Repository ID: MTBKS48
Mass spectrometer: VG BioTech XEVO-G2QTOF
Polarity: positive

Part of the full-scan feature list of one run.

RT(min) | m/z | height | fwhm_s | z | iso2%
4.26 | 392.042 | 8.3e2 | 1 | - | -
4.26 | 1183.282 | 7.3e2 | 1 | - | -
4.26 | 1184.309 | 4.3e2 | 1 | - | -
4.26 | 385.119 | 4.3e2 | 1 | - | -
4.26 | 815.146 | 4.1e2 | 1 | - | -
4.26 | 465.217 | 3.5e2 | 1 | - | -
4.27 | 182.984 | 6.4e2 | 1 | - | -
4.27 | 194.059 | 3.4e2 | 1 | - | -
4.27 | 814.171 | 3.3e2 | 2 | 1 | -
4.27 | 137.059 | 6.8e2 | 1 | - | -
4.27 | 154.989 | 4.5e2 | 2 | - | -
4.27 | 545.122 | 6.3e2 | 2 | - | -
4.27 | 127.039 | 3.6e2 | 3 | - | -
4.27 | 351.089 | 3.3e2 | 1 | - | -
4.27 | 331.125 | 6.4e2 | 1 | - | -
4.27 | 325.110 | 5.8e2 | 1 | - | -
4.27 | 384.116 | 5.0e2 | 1 | - | -
4.28 | 469.178 | 9.4e2 | 2 | - | -
4.28 | 240.095 | 7.4e2 | 1 | - | -
4.28 | 458.113 | 3.9e2 | 2 | - | -
4.28 | 436.189 | 3.8e2 | 1 | - | -
4.28 | 1211.318 | 3.5e2 | 1 | - | -
4.28 | 380.102 | 3.2e2 | 1 | - | -
4.28 | 186.953 | 3.2e2 | 1 | - | -
4.28 | 649.145 | 7.5e2 | 1 | - | -
4.28 | 518.129 | 4.2e2 | 1 | - | -
4.28 | 561.151 | 3.5e2 | 1 | - | -
4.28 | 573.267 | 5.2e2 | 1 | - | -
4.28 | 207.137 | 3.7e2 | 1 | - | -
4.28 | 1183.298 | 8.4e2 | 2 | - | -
4.28 | 130.065 | 3.3e2 | 1 | - | -
4.29 | 332.119 | 4.2e2 | 2 | - | -
4.29 | 561.166 | 8.9e2 | 0 | - | -
4.29 | 207.141 | 5.8e2 | 1 | - | -
4.29 | 813.157 | 4.3e2 | 1 | - | -
4.29 | 392.046 | 3.7e2 | 1 | - | -
4.29 | 1211.296 | 3.7e2 | 1 | 1 | 46
4.29 | 325.105 | 3.3e2 | 1 | - | -
4.29 | 323.079 | 5.4e2 | 1 | - | -
4.29 | 160.075 | 3.3e2 | 2 | - | -
4.30 | 363.068 | 6.4e2 | 1 | - | -
4.30 | 435.026 | 7.9e2 | 1 | - | -
4.30 | 342.087 | 4.0e2 | 1 | - | -
4.30 | 177.050 | 4.5e2 | 2 | - | -
4.30 | 386.142 | 3.8e2 | 1 | - | -
4.30 | 436.028 | 9.1e2 | 2 | 1 | -
4.30 | 192.041 | 3.9e2 | 3 | - | -
4.30 | 469.183 | 7.4e2 | 2 | - | -
4.30 | 119.049 | 6.5e2 | 1 | - | -
4.30 | 363.065 | 6.1e2 | 1 | - | -
4.31 | 395.005 | 8.5e2 | 3 | 1 | -
4.31 | 391.067 | 5.7e2 | 2 | - | -
4.31 | 169.979 | 4.3e2 | 2 | - | -
4.31 | 160.078 | 5.2e2 | 1 | - | -
4.31 | 355.065 | 3.5e2 | 1 | - | -
4.31 | 335.159 | 5.2e2 | 2 | - | -
4.31 | 734.068 | 5.0e2 | 1 | - | -
4.31 | 297.062 | 3.9e2 | 2 | - | -
4.31 | 736.082 | 4.9e2 | 1 | - | -
4.32 | 209.073 | 9.2e2 | 2 | - | -
4.32 | 649.122 | 6.9e2 | 2 | - | -
4.32 | 207.137 | 4.1e2 | 1 | - | -
4.32 | 734.080 | 6.1e2 | 2 | - | -
4.32 | 209.047 | 5.7e2 | 2 | - | -
4.32 | 735.077 | 7.5e2 | 1 | - | -
4.32 | 1183.310 | 3.2e2 | 1 | - | -
4.32 | 1181.304 | 8.0e2 | 1 | - | -
4.32 | 209.070 | 6.4e2 | 1 | - | -
4.32 | 384.118 | 4.7e2 | 2 | - | -
4.32 | 160.075 | 3.7e2 | 2 | - | -
4.33 | 182.985 | 5.3e2 | 2 | - | -
4.33 | 393.999 | 3.9e2 | 1 | - | -
4.33 | 649.115 | 3.5e2 | 1 | - | -
4.33 | 192.044 | 3.4e2 | 1 | - | -
4.33 | 111.019 | 3.5e2 | 1 | - | -
4.33 | 679.151 | 3.7e2 | 2 | - | -
4.33 | 436.029 | 6.2e2 | 1 | - | -
4.33 | 514.100 | 3.9e2 | 2 | - | -
4.33 | 355.127 | 3.6e2 | 1 | - | -
4.34 | 192.040 | 3.3e2 | 1 | - | -
4.34 | 231.067 | 3.8e2 | 3 | - | -
4.34 | 518.134 | 3.3e2 | 1 | - | -
4.34 | 207.141 | 3.8e2 | 1 | - | -
4.35 | 165.109 | 4.8e2 | 1 | - | -
4.35 | 110.019 | 3.6e2 | 4 | - | -
4.35 | 341.141 | 6.6e2 | 3 | - | -
4.35 | 435.029 | 6.5e2 | 0 | - | -
4.35 | 182.985 | 5.0e2 | 1 | - | -
4.35 | 147.041 | 3.7e2 | 1 | - | -
4.35 | 287.053 | 6.6e2 | 2 | 1 | -
4.35 | 325.060 | 4.8e2 | 1 | - | -
4.35 | 325.105 | 4.4e2 | 1 | - | -
4.35 | 514.110 | 3.6e2 | 1 | - | -
4.35 | 177.057 | 3.6e2 | 1 | - | -
4.35 | 209.155 | 3.3e2 | 1 | - | -
4.36 | 175.078 | 4.1e2 | 1 | - | -
4.36 | 177.055 | 4.6e2 | 2 | - | -
4.37 | 355.119 | 9.4e2 | 2 | - | -
4.37 | 182.983 | 4.1e2 | 2 | - | -
4.37 | 517.131 | 5.5e2 | 2 | 1 | -
4.37 | 331.125 | 3.5e2 | 1 | - | -
4.38 | 166.104 | 4.2e2 | 1 | - | -
4.38 | 201.055 | 3.3e2 | 1 | - | -
4.38 | 119.053 | 9.1e2 | 2 | - | -
4.38 | 325.113 | 3.5e2 | 0 | - | -
4.38 | 205.089 | 3.4e2 | 2 | - | -
4.38 | 401.160 | 4.4e2 | 1 | - | -
4.39 | 267.931 | 3.4e2 | 1 | - | -
4.39 | 340.071 | 4.9e2 | 1 | - | -
4.39 | 154.991 | 4.6e2 | 1 | - | -
4.39 | 325.103 | 4.3e2 | 1 | - | -
4.39 | 109.100 | 4.3e2 | 2 | - | -
4.39 | 355.118 | 8.9e2 | 2 | - | -
4.39 | 322.959 | 4.5e2 | 1 | - | -
4.39 | 444.960 | 3.4e2 | 2 | - | -
4.39 | 177.055 | 3.4e2 | 1 | - | -
4.40 | 303.049 | 4.4e2 | 2 | - | -
4.40 | 383.107 | 3.7e2 | 1 | - | -
4.40 | 303.056 | 3.5e2 | 1 | - | -
4.40 | 175.038 | 3.7e2 | 1 | - | -
4.41 | 517.128 | 4.6e2 | 1 | - | -
4.41 | 184.145 | 3.7e2 | 1 | - | -
4.41 | 109.103 | 5.1e2 | 3 | - | -
4.41 | 340.078 | 5.5e2 | 2 | - | -
4.41 | 128.951 | 4.9e2 | 4 | - | -
4.41 | 325.109 | 4.8e2 | 1 | - | -
4.41 | 191.032 | 3.3e2 | 1 | - | -
4.41 | 130.968 | 6.5e2 | 1 | - | -
4.42 | 513.099 | 5.1e2 | 1 | - | -
4.42 | 191.036 | 4.3e2 | 2 | - | -
4.42 | 154.989 | 5.1e2 | 2 | - | -
4.42 | 182.985 | 4.6e2 | 1 | - | -
4.43 | 111.021 | 3.9e2 | 1 | - | -
4.43 | 186.957 | 7.8e2 | 8 | - | -
4.44 | 209.154 | 6.3e2 | 2 | - | -
4.44 | 517.145 | 4.1e2 | 1 | - | -
4.44 | 648.137 | 8.2e2 | 1 | - | -
4.44 | 154.991 | 4.5e2 | 6 | - | -
4.44 | 231.048 | 4.3e2 | 1 | - | -
4.44 | 317.054 | 7.7e2 | 1 | - | -
4.44 | 133.104 | 6.2e2 | 1 | - | -
4.44 | 110.021 | 3.5e2 | 1 | - | -
4.44 | 137.097 | 3.3e2 | 1 | - | -
4.45 | 335.162 | 6.5e2 | 1 | - | -
4.45 | 133.101 | 6.5e2 | 2 | - | -
4.45 | 164.072 | 8.1e2 | 3 | - | -
4.46 | 335.060 | 9.2e2 | 3 | - | -
4.46 | 340.077 | 4.8e2 | 1 | - | -
4.46 | 648.126 | 8.6e2 | 2 | - | -
4.46 | 137.098 | 3.4e2 | 1 | - | -
4.46 | 231.049 | 5.1e2 | 1 | - | -
4.46 | 335.153 | 4.2e2 | 1 | - | -
4.47 | 111.020 | 4.8e2 | 1 | - | -
4.47 | 648.131 | 5.2e2 | 2 | - | -
4.48 | 204.113 | 9.2e2 | 3 | - | -
4.48 | 335.064 | 3.9e2 | 1 | - | -
4.48 | 205.107 | 3.6e2 | 2 | 1 | -
4.48 | 231.058 | 4.0e2 | 1 | - | -
4.48 | 513.107 | 4.2e2 | 2 | - | -
4.48 | 231.047 | 3.4e2 | 1 | - | -
4.49 | 747.332 | 4.7e2 | 1 | - | -
4.51 | 186.959 | 6.7e2 | 1 | - | -
4.51 | 127.039 | 5.8e2 | 2 | - | -
4.51 | 209.154 | 7.1e2 | 2 | 1 | -
4.51 | 648.127 | 5.9e2 | 2 | - | -
4.51 | 383.115 | 3.2e2 | 1 | - | -
4.51 | 231.050 | 4.9e2 | 1 | - | -
4.52 | 127.042 | 4.2e2 | 1 | - | -
4.53 | 182.987 | 5.4e2 | 4 | - | -
4.53 | 128.951 | 5.8e2 | 2 | - | -
4.54 | 182.984 | 3.9e2 | 1 | - | -
4.55 | 207.138 | 3.5e2 | 1 | - | -
4.55 | 367.038 | 5.2e2 | 1 | - | -
4.55 | 240.151 | 4.4e2 | 2 | - | -
4.55 | 110.020 | 3.8e2 | 1 | - | -
4.56 | 169.978 | 6.9e2 | 15 | - | -
4.56 | 165.055 | 3.4e2 | 1 | - | -
4.56 | 225.076 | 8.1e2 | 3 | - | -
4.56 | 147.044 | 4.9e2 | 2 | - | -
4.57 | 346.114 | 6.9e2 | 1 | - | -
4.57 | 130.966 | 5.2e2 | 1 | - | -
4.57 | 487.123 | 9.1e2 | 3 | - | -
4.57 | 193.050 | 4.0e2 | 3 | - | -
4.57 | 351.071 | 8.7e2 | 2 | 1 | -
4.57 | 179.069 | 3.7e2 | 1 | - | -
4.57 | 186.953 | 6.8e2 | 1 | - | -
4.57 | 223.059 | 4.1e2 | 3 | - | -
4.58 | 197.081 | 8.6e2 | 2 | 1 | -
4.58 | 105.034 | 5.1e2 | 2 | - | -
4.58 | 335.059 | 4.0e2 | 2 | - | -
4.58 | 242.073 | 4.3e2 | 2 | - | -
4.58 | 176.112 | 6.7e2 | 1 | - | -
4.59 | 154.991 | 4.6e2 | 3 | - | -
4.59 | 182.988 | 4.2e2 | 1 | - | -
4.59 | 700.271 | 4.2e2 | 2 | - | -
4.59 | 186.958 | 8.8e2 | 3 | - | -
4.59 | 619.279 | 6.2e2 | 0 | 1 | -
4.59 | 351.066 | 4.1e2 | 1 | - | -
4.60 | 335.063 | 5.8e2 | 1 | - | -
4.60 | 186.955 | 5.4e2 | 1 | - | -
